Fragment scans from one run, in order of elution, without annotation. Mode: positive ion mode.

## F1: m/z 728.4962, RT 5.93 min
87.045 (27), 108.082 (55), 115.075 (19), 117.090 (48), 119.085 (24), 127.052 (17), 137.104 (18), 157.119 (30), 163.114 (22), 166.124 (46), 175.132 (37), 195.144 (17), 195.815 (23), 218.150 (19), 233.171 (18), 253.848 (23), 273.184 (46), 279.196 (21), 302.204 (28), 337.110 (56), 360.767 (28), 376.262 (18), 415.354 (24), 418.815 (28), 439.816 (21), 441.344 (19), 447.293 (19), 487.296 (31), 505.334 (55), 526.700 (26), 614.393 (30), 621.418 (33), 724.561 (24), 724.957 (20), 726.562 (32), 728.499 (999)

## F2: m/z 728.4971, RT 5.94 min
97.062 (28), 99.077 (26), 108.080 (34), 117.088 (34), 137.101 (28), 166.124 (77), 175.131 (53), 186.115 (51), 195.145 (31), 215.148 (63), 233.173 (44), 235.159 (17), 273.189 (27), 309.227 (18), 331.726 (21), 331.755 (19), 337.101 (34), 347.277 (18), 356.929 (18), 367.248 (17), 375.936 (27), 389.255 (22), 398.782 (18), 399.274 (24), 403.353 (20), 447.276 (20), 447.298 (25), 447.818 (18), 543.378 (21), 653.710 (17), 669.409 (18), 677.959 (18), 679.474 (20), 725.468 (51), 726.489 (26), 728.496 (999)

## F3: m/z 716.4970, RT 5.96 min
81.026 (107), 99.077 (150), 101.090 (145), 115.071 (169), 117.088 (188), 156.096 (113), 175.125 (210), 185.116 (201), 186.122 (500), 206.134 (94), 214.138 (193), 215.141 (215), 233.170 (180), 244.166 (207), 255.155 (94), 273.184 (99), 322.724 (91), 337.108 (169), 358.290 (94), 389.252 (274), 445.284 (148), 447.293 (341), 487.398 (89), 505.325 (118), 561.356 (110), 563.382 (142), 603.426 (126), 677.459 (99), 679.469 (169), 690.740 (105), 695.419 (102), 713.472 (792), 713.549 (148), 713.978 (999), 714.478 (526), 714.981 (175)

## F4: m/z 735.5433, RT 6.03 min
83.081 (133), 87.040 (234), 99.076 (226), 108.081 (924), 115.071 (149), 117.088 (723), 118.093 (252), 137.105 (414), 157.119 (321), 166.125 (229), 173.116 (114), 175.130 (795), 195.148 (279), 204.150 (587), 231.153 (205), 233.173 (999), 247.828 (149), 253.192 (112), 262.192 (632), 263.194 (167), 291.217 (531), 300.223 (125), 305.872 (159), 320.756 (133), 349.255 (117), 409.263 (106), 425.312 (125), 429.277 (114), 438.284 (197), 467.314 (282), 483.336 (128), 496.322 (112), 496.835 (112), 525.345 (207), 545.382 (106), 735.549 (106)

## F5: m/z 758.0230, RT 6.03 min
101.089 (21), 108.086 (26), 117.085 (54), 137.105 (58), 157.103 (62), 163.919 (25), 175.132 (23), 195.142 (30), 232.039 (33), 233.069 (24), 233.174 (21), 256.994 (22), 257.249 (36), 266.966 (21), 306.209 (24), 311.281 (24), 343.903 (28), 365.139 (24), 409.263 (30), 447.313 (21), 534.365 (28), 545.382 (30), 589.444 (24), 591.489 (26), 612.417 (26), 615.856 (26), 662.036 (24), 691.953 (24), 733.451 (27), 755.033 (38), 755.429 (25), 755.572 (80), 756.032 (23), 756.308 (29), 756.504 (153), 758.024 (999)

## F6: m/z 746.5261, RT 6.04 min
87.040 (279), 99.076 (312), 101.089 (166), 115.073 (183), 117.086 (422), 157.102 (236), 158.123 (144), 175.129 (250), 186.123 (855), 206.140 (130), 215.144 (791), 233.175 (378), 234.178 (157), 244.163 (999), 272.176 (236), 273.187 (553), 291.216 (188), 302.206 (427), 302.707 (316), 331.218 (274), 331.727 (155), 360.249 (208), 389.252 (325), 447.287 (398), 503.314 (186), 505.335 (150), 506.340 (168), 563.379 (327), 619.400 (126), 621.409 (230), 622.414 (177), 679.457 (219), 737.511 (203), 743.523 (122), 744.517 (133), 744.840 (822)

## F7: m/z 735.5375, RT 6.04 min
87.039 (228), 99.074 (118), 101.094 (127), 108.081 (677), 115.073 (393), 117.086 (999), 137.104 (653), 157.120 (353), 166.126 (252), 173.115 (98), 175.130 (809), 176.131 (112), 195.147 (362), 204.149 (559), 215.159 (163), 224.173 (107), 233.170 (396), 262.193 (407), 267.184 (94), 291.219 (152), 309.227 (143), 320.229 (139), 331.220 (101), 349.267 (235), 367.268 (221), 368.269 (123), 409.266 (179), 437.297 (145), 496.327 (148), 496.835 (145), 524.385 (101), 525.341 (116), 554.364 (98), 582.392 (92), 588.377 (87), 599.426 (105)

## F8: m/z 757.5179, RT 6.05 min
81.025 (17), 99.074 (18), 117.087 (39), 177.103 (19), 186.120 (20), 194.051 (16), 215.147 (38), 233.168 (47), 234.181 (18), 244.161 (16), 255.155 (18), 275.270 (15), 281.046 (21), 302.210 (32), 315.014 (16), 329.098 (15), 337.115 (45), 340.741 (15), 409.768 (15), 445.220 (20), 447.300 (29), 454.058 (15), 470.322 (17), 524.806 (17), 559.403 (21), 593.406 (16), 619.385 (16), 677.436 (19), 716.494 (16), 737.486 (18), 750.270 (19), 750.356 (23), 754.521 (26), 755.042 (32), 755.554 (30), 757.517 (999)

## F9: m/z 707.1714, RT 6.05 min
117.085 (21), 135.079 (34), 166.132 (25), 224.058 (35), 226.035 (22), 237.050 (21), 240.097 (30), 242.994 (39), 251.180 (32), 266.999 (28), 279.225 (25), 285.001 (35), 287.007 (22), 297.088 (42), 299.061 (133), 355.075 (128), 356.068 (71), 357.059 (45), 365.134 (81), 365.323 (35), 366.134 (57), 371.094 (41), 372.095 (23), 373.098 (68), 374.099 (30), 420.045 (23), 431.088 (48), 447.120 (69), 449.111 (23), 505.804 (23), 541.475 (23), 554.377 (22), 677.569 (26), 691.434 (24), 705.384 (94), 707.169 (999)

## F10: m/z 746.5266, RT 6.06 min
81.026 (228), 99.082 (132), 101.092 (149), 115.073 (504), 117.086 (527), 157.100 (226), 157.142 (128), 175.131 (507), 177.115 (142), 185.112 (220), 186.122 (686), 214.134 (444), 215.143 (999), 233.175 (163), 235.157 (179), 243.153 (191), 244.164 (873), 273.183 (739), 293.204 (132), 302.209 (600), 311.216 (181), 331.229 (438), 389.255 (482), 445.277 (197), 447.305 (262), 487.328 (173), 505.334 (433), 506.339 (142), 561.352 (165), 563.379 (240), 619.414 (153), 621.411 (153), 679.452 (252), 737.502 (303), 742.995 (285), 744.843 (706)

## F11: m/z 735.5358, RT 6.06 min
87.040 (190), 99.076 (361), 99.129 (89), 101.092 (176), 102.096 (101), 108.082 (553), 115.071 (369), 117.088 (726), 118.093 (161), 133.080 (95), 137.105 (402), 157.118 (135), 166.126 (337), 175.131 (999), 195.150 (202), 204.151 (740), 233.173 (676), 234.170 (93), 262.194 (232), 291.215 (335), 302.703 (87), 309.228 (101), 320.240 (216), 347.240 (81), 351.195 (89), 407.297 (111), 425.305 (113), 438.284 (119), 467.317 (89), 483.350 (256), 484.364 (83), 505.332 (87), 541.405 (77), 583.403 (87), 657.478 (83), 733.512 (89)

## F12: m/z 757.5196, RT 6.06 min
81.068 (12), 99.073 (19), 117.090 (11), 141.124 (11), 168.036 (12), 175.128 (39), 186.118 (12), 252.151 (13), 273.183 (12), 302.211 (18), 305.194 (16), 331.227 (12), 337.107 (21), 369.234 (11), 389.248 (11), 445.231 (15), 447.301 (13), 448.307 (18), 466.790 (13), 470.477 (14), 505.347 (11), 506.337 (15), 554.377 (12), 563.363 (11), 573.395 (11), 621.420 (13), 622.406 (16), 680.506 (11), 696.130 (14), 753.558 (13), 754.064 (11), 754.507 (20), 754.580 (13), 755.050 (31), 755.546 (47), 757.519 (999)

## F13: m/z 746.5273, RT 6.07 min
81.026 (278), 101.090 (156), 115.072 (328), 117.087 (492), 157.102 (301), 159.132 (233), 175.130 (568), 176.138 (278), 185.112 (528), 186.123 (999), 214.136 (177), 215.143 (740), 233.173 (518), 244.166 (661), 273.185 (885), 301.199 (177), 302.205 (484), 313.203 (203), 331.222 (616), 371.243 (225), 389.252 (436), 445.273 (283), 447.295 (513), 448.292 (243), 503.316 (280), 505.333 (386), 506.339 (219), 563.378 (309), 621.424 (476), 622.417 (174), 679.463 (317), 737.509 (243), 742.487 (391), 742.988 (568), 743.502 (357), 744.843 (782)

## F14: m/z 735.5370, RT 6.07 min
87.037 (96), 97.060 (98), 99.075 (258), 101.089 (121), 108.082 (655), 115.072 (186), 117.089 (661), 118.090 (106), 137.105 (192), 157.115 (223), 159.135 (119), 166.126 (242), 173.116 (106), 175.131 (738), 176.133 (86), 195.146 (108), 204.156 (317), 205.151 (148), 224.171 (154), 233.174 (999), 234.175 (171), 247.830 (113), 262.194 (305), 273.188 (94), 291.215 (196), 291.715 (119), 292.217 (125), 309.224 (200), 320.237 (144), 325.220 (100), 349.267 (106), 409.270 (121), 447.296 (96), 473.024 (94), 483.351 (146), 603.909 (98)

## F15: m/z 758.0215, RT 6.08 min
99.076 (20), 108.079 (20), 117.088 (28), 166.124 (19), 175.132 (105), 186.124 (73), 195.146 (29), 195.181 (25), 214.126 (20), 247.817 (24), 282.282 (16), 302.703 (20), 311.278 (20), 332.258 (19), 337.102 (52), 349.261 (39), 363.137 (17), 446.795 (20), 447.299 (21), 544.354 (21), 614.194 (17), 677.415 (20), 705.960 (19), 750.217 (18), 754.470 (19), 754.552 (28), 755.034 (23), 755.171 (21), 755.542 (43), 755.694 (21), 756.035 (37), 756.399 (20), 756.507 (227), 758.020 (999)

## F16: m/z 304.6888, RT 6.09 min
85.099 (156), 121.097 (156), 124.060 (177), 139.986 (177), 142.986 (163), 143.916 (177), 145.088 (234), 147.110 (163), 158.067 (156), 162.903 (163), 171.978 (999), 173.095 (184), 173.973 (418), 174.950 (170), 195.135 (213), 239.889 (198), 249.041 (156), 261.892 (149), 261.998 (184), 263.129 (163), 267.004 (149), 270.893 (170), 271.149 (177), 274.193 (170), 279.907 (156), 280.888 (156), 284.170 (205), 285.170 (305), 287.197 (163), 292.189 (205), 293.161 (177), 293.189 (184), 293.685 (340), 302.066 (170), 302.982 (184), 303.164 (234)

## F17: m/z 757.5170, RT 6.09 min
99.070 (19), 101.094 (23), 117.088 (70), 133.077 (19), 139.113 (20), 156.092 (21), 166.127 (42), 175.130 (38), 183.094 (19), 215.150 (24), 225.147 (18), 253.181 (19), 256.215 (19), 273.185 (36), 276.224 (26), 284.806 (28), 289.179 (18), 291.214 (28), 313.199 (22), 319.055 (24), 337.109 (63), 338.109 (29), 339.123 (20), 344.907 (25), 389.274 (20), 415.236 (25), 519.353 (22), 563.375 (28), 564.375 (18), 584.874 (28), 585.648 (43), 607.165 (20), 755.044 (58), 755.475 (20), 755.555 (29), 757.520 (999)

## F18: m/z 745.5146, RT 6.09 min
99.077 (453), 101.092 (202), 115.071 (477), 117.089 (599), 157.105 (281), 159.136 (172), 173.114 (228), 175.129 (258), 186.122 (483), 215.143 (460), 233.177 (261), 244.165 (509), 273.184 (430), 301.203 (202), 302.207 (288), 302.711 (165), 313.199 (278), 331.219 (351), 331.740 (175), 337.120 (172), 360.248 (225), 387.235 (189), 389.245 (394), 418.290 (212), 429.367 (195), 447.301 (175), 448.294 (185), 476.333 (169), 505.319 (288), 563.374 (380), 621.419 (228), 737.496 (215), 742.496 (900), 742.998 (999), 743.497 (672), 743.990 (344)

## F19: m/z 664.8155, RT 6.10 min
87.041 (213), 99.083 (80), 101.091 (150), 108.082 (210), 109.086 (102), 117.085 (442), 118.091 (108), 120.092 (89), 136.018 (83), 137.106 (318), 157.117 (159), 166.125 (242), 167.126 (102), 173.133 (83), 175.131 (999), 204.144 (86), 204.790 (89), 233.173 (334), 252.193 (124), 285.231 (99), 323.085 (92), 326.273 (83), 337.107 (153), 423.367 (95), 483.353 (83), 483.376 (89), 494.121 (83), 495.274 (92), 596.391 (111), 607.388 (86), 622.451 (99), 661.354 (200), 661.482 (83), 662.351 (130), 662.459 (121), 662.501 (111)

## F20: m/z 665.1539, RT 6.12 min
81.066 (111), 99.075 (141), 101.089 (265), 108.083 (154), 115.072 (305), 117.087 (999), 137.099 (87), 157.081 (87), 166.124 (342), 175.128 (845), 176.144 (111), 179.152 (87), 195.144 (111), 196.150 (87), 197.076 (101), 233.171 (339), 233.208 (121), 255.114 (87), 309.229 (131), 337.108 (90), 349.255 (127), 350.262 (141), 367.282 (121), 405.344 (87), 408.235 (87), 423.360 (194), 426.329 (107), 483.367 (127), 495.266 (127), 551.330 (114), 581.424 (124), 607.401 (251), 660.107 (111), 661.945 (101), 663.367 (141), 663.475 (134)

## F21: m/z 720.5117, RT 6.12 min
87.039 (94), 99.076 (175), 101.090 (74), 108.083 (74), 117.087 (999), 137.087 (100), 137.105 (232), 157.120 (189), 166.126 (238), 175.131 (650), 176.125 (77), 195.148 (189), 204.150 (186), 215.159 (69), 217.180 (69), 218.107 (69), 231.146 (74), 233.172 (329), 262.198 (335), 291.214 (175), 292.217 (72), 293.220 (66), 407.309 (97), 435.230 (69), 465.322 (120), 483.354 (89), 493.434 (83), 495.328 (74), 542.423 (72), 561.360 (92), 581.456 (69), 600.435 (97), 601.505 (74), 612.974 (77), 625.838 (83), 692.124 (77)

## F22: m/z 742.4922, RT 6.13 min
81.027 (85), 99.075 (143), 115.073 (119), 117.088 (201), 157.119 (99), 175.136 (95), 176.143 (136), 194.109 (92), 209.159 (75), 258.159 (102), 291.213 (150), 300.050 (89), 344.902 (140), 345.230 (116), 361.027 (82), 384.714 (106), 389.247 (72), 433.298 (235), 434.286 (78), 437.255 (95), 438.793 (126), 445.285 (78), 446.225 (85), 449.093 (89), 468.321 (78), 563.375 (106), 667.035 (85), 675.801 (106), 677.482 (102), 687.145 (82), 687.470 (167), 720.021 (82), 720.521 (95), 739.572 (283), 740.008 (78), 742.494 (999)

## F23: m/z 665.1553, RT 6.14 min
87.039 (294), 99.075 (123), 101.078 (74), 101.092 (230), 108.081 (999), 115.069 (125), 117.086 (914), 118.090 (174), 137.104 (555), 157.123 (165), 166.127 (274), 174.124 (78), 175.130 (762), 195.145 (109), 204.149 (127), 213.138 (120), 233.175 (457), 235.161 (181), 244.163 (98), 291.223 (132), 309.221 (87), 330.850 (74), 349.256 (103), 379.275 (89), 423.367 (176), 425.333 (129), 483.354 (109), 495.275 (140), 561.435 (76), 607.383 (196), 619.711 (87), 661.464 (85), 661.947 (123), 662.374 (147), 662.447 (78), 663.459 (143)

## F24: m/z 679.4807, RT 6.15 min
108.082 (134), 157.098 (145), 157.118 (101), 186.126 (143), 206.148 (87), 247.826 (145), 302.198 (80), 325.215 (136), 329.194 (80), 337.104 (645), 338.112 (82), 352.222 (84), 365.133 (999), 365.201 (87), 366.136 (281), 389.255 (136), 400.257 (115), 409.270 (106), 409.765 (80), 427.294 (115), 429.275 (84), 438.280 (169), 447.288 (120), 467.301 (117), 496.831 (84), 505.332 (101), 525.856 (122), 534.879 (103), 545.357 (87), 554.374 (106), 641.954 (94), 676.780 (150), 677.131 (138), 677.459 (136), 677.502 (185), 679.471 (164)

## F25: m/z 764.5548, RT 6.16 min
87.041 (192), 99.077 (307), 101.090 (165), 108.083 (631), 115.071 (272), 116.075 (157), 117.085 (649), 118.091 (74), 137.103 (279), 157.122 (183), 166.125 (302), 175.130 (694), 195.148 (363), 204.152 (137), 206.139 (109), 224.167 (113), 231.161 (78), 233.175 (999), 234.178 (94), 251.181 (78), 262.194 (246), 263.192 (89), 291.211 (218), 292.219 (78), 320.236 (165), 337.111 (118), 365.148 (85), 417.279 (111), 425.309 (176), 531.810 (78), 539.369 (72), 541.402 (78), 543.466 (83), 563.376 (96), 601.493 (89), 715.524 (74)

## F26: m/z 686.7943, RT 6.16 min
99.075 (541), 117.088 (597), 157.095 (347), 157.124 (500), 164.080 (347), 175.137 (541), 193.771 (402), 213.790 (402), 231.160 (375), 233.169 (402), 247.824 (361), 262.199 (361), 277.146 (486), 282.294 (430), 283.273 (361), 292.218 (402), 299.866 (569), 315.257 (430), 337.106 (361), 338.106 (527), 357.199 (611), 380.239 (402), 387.272 (375), 407.370 (361), 420.399 (347), 470.951 (472), 509.017 (347), 539.290 (347), 554.358 (333), 603.451 (416), 641.422 (333), 665.536 (402), 666.616 (402), 683.539 (999), 684.546 (971), 684.657 (722)

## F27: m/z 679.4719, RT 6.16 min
87.038 (60), 101.092 (81), 115.073 (63), 175.127 (120), 185.108 (53), 186.123 (102), 247.826 (73), 267.178 (163), 273.183 (57), 306.205 (66), 311.867 (55), 312.986 (86), 322.215 (55), 325.220 (58), 337.103 (310), 338.107 (171), 339.110 (65), 365.137 (999), 366.142 (244), 367.143 (73), 380.748 (91), 409.267 (188), 409.774 (162), 438.287 (162), 439.305 (55), 448.286 (68), 467.312 (97), 467.825 (79), 493.829 (68), 574.386 (97), 603.412 (84), 603.446 (89), 641.429 (63), 676.788 (57), 677.151 (61), 677.457 (145)

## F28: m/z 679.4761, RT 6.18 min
101.091 (82), 117.088 (92), 157.122 (91), 166.127 (65), 175.127 (70), 186.122 (147), 209.128 (75), 215.144 (63), 244.164 (115), 247.827 (150), 248.162 (89), 267.177 (110), 305.873 (87), 337.103 (477), 338.106 (176), 365.134 (999), 366.139 (265), 380.223 (96), 380.250 (104), 380.740 (80), 389.257 (72), 409.265 (180), 421.352 (63), 438.293 (65), 438.790 (67), 458.298 (99), 487.323 (96), 496.328 (89), 553.866 (82), 554.370 (108), 563.372 (87), 676.806 (96), 677.123 (94), 677.442 (130), 677.496 (68), 679.485 (82)

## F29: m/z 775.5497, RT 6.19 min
99.076 (248), 101.091 (367), 117.087 (972), 156.091 (239), 157.120 (534), 158.125 (286), 159.136 (260), 175.130 (745), 185.114 (444), 186.122 (883), 215.142 (883), 233.171 (420), 235.159 (513), 243.152 (274), 244.164 (745), 255.155 (215), 273.184 (999), 291.210 (432), 302.205 (289), 313.200 (227), 331.230 (310), 360.249 (230), 387.239 (203), 389.239 (209), 447.294 (486), 448.303 (313), 503.322 (268), 505.342 (519), 561.361 (233), 563.375 (447), 621.419 (352), 679.462 (343), 737.491 (239), 738.512 (280), 771.526 (242), 772.027 (209)

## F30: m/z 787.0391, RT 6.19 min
117.088 (28), 150.129 (22), 157.093 (29), 175.129 (25), 222.128 (18), 251.189 (25), 273.183 (35), 276.945 (20), 302.218 (23), 331.298 (20), 336.238 (18), 337.137 (20), 337.156 (20), 349.198 (23), 365.134 (63), 439.299 (20), 474.752 (19), 495.390 (24), 505.314 (19), 547.399 (20), 563.391 (18), 568.342 (18), 574.150 (18), 618.472 (18), 621.414 (26), 647.039 (20), 660.694 (23), 691.513 (32), 783.534 (39), 783.863 (71), 783.930 (20), 784.065 (42), 784.207 (111), 784.560 (49), 785.530 (246), 787.042 (999)

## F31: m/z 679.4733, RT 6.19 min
108.082 (78), 117.086 (226), 157.097 (242), 215.141 (78), 247.160 (80), 248.175 (78), 263.066 (73), 267.182 (162), 313.205 (103), 325.222 (84), 331.229 (80), 337.105 (550), 338.107 (251), 342.239 (82), 365.136 (999), 366.139 (306), 381.234 (80), 383.922 (89), 389.227 (80), 438.281 (116), 445.267 (82), 447.291 (198), 468.308 (75), 474.071 (78), 496.832 (212), 508.357 (78), 525.842 (137), 554.375 (169), 563.373 (119), 603.414 (141), 611.417 (80), 661.937 (119), 676.511 (91), 676.801 (110), 677.492 (157), 677.809 (80)

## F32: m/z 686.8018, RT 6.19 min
87.035 (38), 100.080 (50), 108.080 (83), 117.085 (139), 175.091 (43), 175.130 (88), 195.144 (40), 209.084 (40), 209.112 (41), 214.139 (48), 215.157 (56), 233.172 (104), 234.180 (46), 247.826 (51), 252.150 (104), 252.282 (40), 261.138 (40), 267.174 (55), 272.029 (41), 291.217 (68), 291.330 (73), 310.186 (51), 319.674 (68), 351.238 (40), 365.138 (58), 467.309 (41), 525.343 (56), 553.399 (43), 554.376 (65), 569.334 (40), 623.112 (41), 623.727 (60), 676.800 (71), 684.649 (76), 684.810 (41), 686.798 (999)

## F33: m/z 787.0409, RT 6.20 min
99.076 (41), 101.089 (21), 115.073 (23), 117.086 (20), 161.965 (19), 175.128 (35), 186.123 (27), 215.141 (67), 244.167 (32), 317.808 (20), 317.883 (27), 325.226 (20), 335.031 (20), 337.057 (20), 353.227 (21), 365.142 (23), 371.233 (35), 389.277 (23), 427.305 (19), 481.807 (23), 505.335 (24), 506.339 (34), 511.382 (19), 563.393 (19), 586.514 (20), 765.657 (22), 778.263 (20), 779.177 (20), 783.546 (25), 783.869 (140), 784.062 (56), 784.541 (28), 785.012 (48), 785.081 (59), 785.531 (237), 787.038 (999)

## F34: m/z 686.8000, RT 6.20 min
99.076 (52), 100.080 (61), 101.085 (63), 115.071 (98), 117.086 (92), 157.120 (48), 158.027 (59), 173.128 (61), 175.076 (54), 175.131 (83), 195.096 (57), 204.153 (54), 206.137 (57), 214.112 (80), 215.152 (74), 233.174 (259), 243.158 (54), 267.168 (94), 282.274 (83), 284.176 (50), 337.114 (98), 338.108 (81), 387.917 (50), 414.245 (83), 434.184 (52), 438.300 (52), 438.968 (59), 447.292 (107), 495.829 (59), 496.819 (76), 518.369 (56), 666.640 (59), 667.647 (87), 670.723 (80), 684.670 (74), 686.800 (999)

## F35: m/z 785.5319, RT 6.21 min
87.034 (95), 116.074 (85), 149.133 (89), 173.134 (89), 175.136 (136), 186.119 (95), 201.975 (85), 205.130 (136), 208.088 (102), 215.147 (143), 233.168 (119), 273.185 (136), 337.112 (106), 365.130 (116), 370.912 (89), 389.255 (109), 441.296 (133), 447.017 (89), 447.296 (116), 447.798 (89), 474.232 (95), 505.318 (89), 527.344 (109), 564.369 (89), 586.093 (130), 604.396 (123), 629.384 (89), 677.423 (99), 689.333 (109), 740.803 (92), 781.335 (99), 783.184 (89), 783.529 (181), 783.602 (89), 783.881 (334), 785.535 (999)

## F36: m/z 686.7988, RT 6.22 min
99.081 (34), 117.088 (77), 123.093 (34), 157.095 (48), 175.085 (33), 175.126 (37), 176.142 (54), 186.124 (38), 198.116 (41), 215.146 (34), 218.088 (34), 230.866 (34), 233.110 (34), 233.174 (48), 262.199 (34), 267.174 (41), 291.215 (33), 322.206 (41), 329.183 (40), 337.104 (100), 351.216 (33), 359.199 (40), 375.302 (32), 410.771 (33), 413.051 (37), 496.332 (32), 554.366 (36), 582.886 (37), 583.899 (44), 603.447 (34), 610.134 (55), 666.640 (91), 679.460 (33), 683.550 (75), 684.552 (41), 686.803 (999)

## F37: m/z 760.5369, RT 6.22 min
87.040 (452), 97.062 (113), 99.076 (261), 101.094 (129), 108.083 (372), 115.071 (528), 117.088 (495), 137.103 (490), 157.121 (215), 166.128 (350), 173.115 (94), 175.131 (757), 195.144 (127), 204.150 (226), 224.171 (164), 231.159 (94), 233.173 (999), 244.184 (89), 246.039 (105), 253.192 (89), 262.193 (240), 291.217 (617), 316.201 (127), 349.255 (175), 367.275 (97), 387.783 (94), 407.300 (121), 417.255 (145), 421.277 (100), 425.309 (194), 483.350 (100), 541.372 (108), 541.413 (116), 581.438 (110), 679.460 (127), 758.523 (116)

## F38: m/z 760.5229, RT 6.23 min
87.040 (174), 99.076 (413), 101.093 (473), 108.082 (684), 115.072 (443), 117.086 (617), 137.103 (431), 155.099 (104), 157.121 (313), 159.136 (239), 166.126 (675), 173.114 (179), 175.130 (920), 195.148 (146), 200.114 (100), 204.151 (526), 215.143 (95), 215.161 (183), 217.181 (97), 224.167 (116), 233.173 (999), 234.172 (86), 258.164 (123), 262.196 (478), 287.188 (86), 291.214 (466), 300.221 (90), 309.219 (146), 320.239 (141), 337.094 (100), 349.258 (236), 367.270 (114), 407.302 (116), 541.396 (153), 554.862 (88), 599.441 (90)

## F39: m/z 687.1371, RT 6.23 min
87.034 (64), 115.073 (47), 117.088 (70), 137.106 (94), 166.124 (90), 173.111 (66), 175.122 (51), 176.790 (47), 195.147 (107), 204.151 (39), 215.163 (39), 231.115 (39), 233.171 (147), 262.193 (37), 266.193 (51), 267.174 (39), 290.161 (37), 291.176 (40), 291.217 (69), 337.106 (94), 386.214 (37), 409.270 (71), 523.360 (39), 563.370 (50), 597.426 (43), 621.412 (40), 648.859 (39), 666.636 (59), 677.427 (37), 680.461 (41), 681.170 (46), 684.641 (56), 685.150 (49), 685.442 (54), 685.478 (109), 687.138 (999)

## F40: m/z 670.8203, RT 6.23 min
81.026 (317), 87.040 (314), 99.076 (138), 101.090 (176), 108.080 (383), 115.073 (308), 117.086 (493), 118.092 (191), 137.103 (604), 157.114 (284), 158.984 (108), 159.141 (120), 166.125 (999), 175.131 (446), 186.121 (425), 195.143 (200), 195.801 (299), 206.135 (126), 215.152 (780), 224.169 (212), 233.116 (129), 233.173 (290), 273.190 (159), 291.209 (398), 389.259 (191), 418.297 (111), 429.287 (123), 447.289 (311), 448.285 (117), 476.340 (120), 503.315 (108), 505.333 (239), 563.371 (200), 621.412 (227), 622.418 (170), 668.134 (117)

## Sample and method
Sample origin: Homo sapiens
Mass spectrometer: maXis
Study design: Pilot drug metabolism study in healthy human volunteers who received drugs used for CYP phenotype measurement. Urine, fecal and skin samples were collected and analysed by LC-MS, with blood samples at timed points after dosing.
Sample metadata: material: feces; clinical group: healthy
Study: DrugMetabolism
